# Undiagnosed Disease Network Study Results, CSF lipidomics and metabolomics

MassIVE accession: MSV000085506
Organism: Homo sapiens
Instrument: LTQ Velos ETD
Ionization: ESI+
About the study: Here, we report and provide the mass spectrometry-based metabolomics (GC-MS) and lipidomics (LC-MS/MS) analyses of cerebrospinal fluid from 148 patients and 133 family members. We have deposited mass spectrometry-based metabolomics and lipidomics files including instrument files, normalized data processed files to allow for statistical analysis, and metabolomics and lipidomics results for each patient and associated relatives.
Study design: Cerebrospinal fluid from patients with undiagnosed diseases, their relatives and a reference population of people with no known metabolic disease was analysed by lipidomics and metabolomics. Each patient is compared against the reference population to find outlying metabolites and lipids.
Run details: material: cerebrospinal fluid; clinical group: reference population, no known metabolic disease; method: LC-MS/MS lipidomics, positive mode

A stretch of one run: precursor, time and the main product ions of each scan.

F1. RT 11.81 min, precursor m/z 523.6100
```
133.085/43
134.091/38
136.106/31
162.111/46
163.095/41
163.117/445
164.102/40
164.124/571
173.080/23
191.090/35
191.113/57
192.097/51
192.119/50
204.100/107
205.106/784
206.112/999
207.118/199
223.139/235
224.145/532
504.598/44
505.605/65
523.615/30
```

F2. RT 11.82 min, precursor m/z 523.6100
```
163.174/32
164.124/42
204.104/24
205.128/165
206.105/188
207.093/37
223.193/203
224.140/426
462.674/144
491.590/999
504.672/170
```

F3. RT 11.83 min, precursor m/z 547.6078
```
489.220/347
529.345/587
530.372/999
```

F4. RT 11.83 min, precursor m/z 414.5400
```
114.066/33
115.073/999
301.142/25
302.145/31
```

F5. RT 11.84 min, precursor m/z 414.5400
```
114.078/28
115.064/999
301.212/39
302.164/20
325.351/24
```

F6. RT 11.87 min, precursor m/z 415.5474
```
115.036/999
116.010/66
```

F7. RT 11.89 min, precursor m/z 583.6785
```
219.242/49
229.210/46
311.375/76
371.302/138
375.207/47
397.314/59
453.461/49
454.464/67
455.311/44
499.343/63
524.404/133
525.447/205
526.480/163
527.277/135
540.881/87
541.749/63
548.551/44
549.403/111
566.660/216
567.526/999
568.518/106
583.683/273
```

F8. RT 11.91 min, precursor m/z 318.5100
```
97.093/55
99.046/104
111.121/999
112.138/94
123.131/97
155.009/121
157.112/186
165.178/56
169.079/153
215.019/59
222.236/80
258.053/60
261.005/70
300.093/287
301.052/219
301.723/68
```

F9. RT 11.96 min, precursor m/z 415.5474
```
115.050/999
```

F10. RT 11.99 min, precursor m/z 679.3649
```
507.423/37
533.265/45
579.256/33
591.284/37
594.382/69
595.468/114
597.460/40
603.537/34
605.572/38
616.298/33
617.523/48
618.801/77
619.475/155
620.425/118
621.357/999
622.327/88
635.382/47
643.137/50
660.418/35
661.513/450
662.491/790
663.443/169
```

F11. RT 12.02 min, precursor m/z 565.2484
```
215.121/37
241.201/43
271.174/105
279.124/49
335.136/177
453.112/65
509.178/999
```

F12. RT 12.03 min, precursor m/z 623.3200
```
147.117/22
148.121/13
189.164/8
190.168/7
223.052/6
239.048/7
244.998/21
246.001/6
295.110/8
296.113/8
321.029/8
322.034/6
377.092/16
378.096/23
379.097/10
433.155/97
434.158/183
435.161/116
510.191/6
511.195/6
567.256/8
623.318/999
```

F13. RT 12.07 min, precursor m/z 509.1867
```
223.036/113
237.087/39
238.050/44
279.069/81
396.995/43
453.063/999
453.681/26
460.118/260
```

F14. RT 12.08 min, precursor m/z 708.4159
```
384.398/186
408.306/233
424.360/162
465.491/160
548.289/145
558.176/223
612.598/405
621.371/999
622.484/670
623.392/343
632.715/335
648.230/640
648.942/253
649.795/181
650.485/294
651.157/172
652.428/233
664.493/207
675.541/195
678.477/175
690.120/334
691.644/715
```

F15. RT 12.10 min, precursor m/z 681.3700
```
195.054/24
221.174/24
379.366/29
393.211/27
401.293/31
475.044/36
509.272/26
537.481/28
546.984/24
549.272/61
565.650/47
596.539/25
621.161/338
622.295/999
623.373/79
637.660/41
639.403/30
645.146/36
662.784/53
663.613/102
672.850/229
681.378/315
```

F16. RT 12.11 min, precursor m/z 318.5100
```
81.983/63
95.123/999
99.122/96
101.119/75
105.051/76
109.134/58
143.186/196
157.180/202
159.157/124
169.171/110
182.232/66
192.195/79
198.234/75
200.150/65
203.151/56
222.201/120
242.990/85
276.801/81
278.811/75
301.308/369
309.261/68
```

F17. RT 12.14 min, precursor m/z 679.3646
```
221.056/219
263.256/812
345.225/175
373.022/347
407.410/379
417.133/206
435.415/281
437.138/181
469.279/439
488.204/290
518.792/270
522.181/387
534.577/266
563.584/333
602.457/575
603.446/731
617.139/161
636.032/211
647.586/303
661.541/999
662.530/980
672.258/486
```

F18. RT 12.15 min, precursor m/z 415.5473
```
115.055/999
116.070/23
172.081/64
397.252/20
```

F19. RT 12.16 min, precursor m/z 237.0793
```
97.013/21
104.097/222
105.115/40
109.151/59
113.056/44
135.138/53
138.168/71
149.176/49
152.929/93
163.132/40
171.141/22
175.121/44
177.179/188
180.192/38
181.188/49
189.128/22
191.192/122
201.205/82
209.115/129
219.247/999
220.260/87
```

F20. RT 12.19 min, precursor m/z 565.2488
```
215.086/40
241.133/37
271.203/106
279.144/54
335.149/179
453.096/67
509.188/999
547.391/24
```

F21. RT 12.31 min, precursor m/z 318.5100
```
98.966/430
128.098/127
157.026/415
169.106/371
170.205/116
233.129/150
242.136/105
258.189/110
258.879/143
267.266/185
272.250/128
277.919/179
300.258/442
301.102/999
```

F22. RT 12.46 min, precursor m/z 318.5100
```
95.123/813
111.130/999
115.012/67
121.061/49
123.077/60
125.149/60
127.133/659
133.139/95
134.103/55
140.156/66
155.054/47
169.200/67
187.987/57
190.230/110
203.180/72
204.183/62
217.157/92
219.871/100
276.117/54
282.844/78
300.356/90
301.142/257
```

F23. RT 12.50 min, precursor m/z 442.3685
```
122.068/53
211.027/64
257.222/65
292.699/59
306.270/69
311.094/53
312.896/418
330.192/81
351.335/53
357.063/360
358.020/97
368.006/138
369.194/547
382.363/340
383.215/135
384.192/95
385.069/164
399.090/57
406.332/159
407.105/111
424.352/999
425.221/475
```

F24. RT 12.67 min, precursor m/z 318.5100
```
78.113/56
94.131/206
97.070/72
111.121/999
120.990/98
124.159/90
144.100/63
157.124/205
166.024/128
166.909/122
169.216/60
174.156/64
199.186/67
222.199/60
233.210/64
243.026/81
258.139/64
262.112/77
273.135/67
276.307/69
300.227/233
301.105/345
```

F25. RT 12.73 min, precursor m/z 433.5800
```
127.149/21
133.109/999
134.075/25
275.249/21
289.203/34
320.991/21
359.330/70
372.958/184
377.175/134
402.264/101
415.441/201
416.280/54
```

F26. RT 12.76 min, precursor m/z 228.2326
```
83.066/48
114.152/44
122.148/123
127.153/88
128.124/38
130.079/198
158.009/99
166.184/44
168.212/302
169.095/270
170.134/548
175.204/326
182.164/43
193.123/561
196.004/52
199.119/83
210.191/754
211.199/999
219.228/72
```

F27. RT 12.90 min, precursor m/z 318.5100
```
97.104/331
98.992/455
109.104/221
118.142/189
122.164/209
124.152/233
125.156/395
150.155/250
155.198/198
157.180/565
204.236/260
223.257/576
236.989/209
238.820/226
255.238/764
257.792/276
258.825/297
261.085/236
276.126/186
283.117/237
300.134/661
301.252/999
```

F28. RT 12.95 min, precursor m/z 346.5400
```
100.097/181
173.831/160
233.179/196
260.166/999
```

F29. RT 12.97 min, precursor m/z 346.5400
```
110.998/40
113.102/56
123.051/42
217.221/58
235.175/45
260.116/72
260.978/56
269.179/95
271.035/66
283.057/40
286.112/90
287.029/145
288.100/48
289.114/124
291.119/587
300.260/37
301.182/95
303.276/44
311.193/188
328.351/297
329.225/999
330.092/46
```

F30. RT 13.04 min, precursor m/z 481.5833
```
120.121/46
121.101/269
181.110/999
182.112/24
420.804/106
449.517/918
450.209/20
463.534/26
```
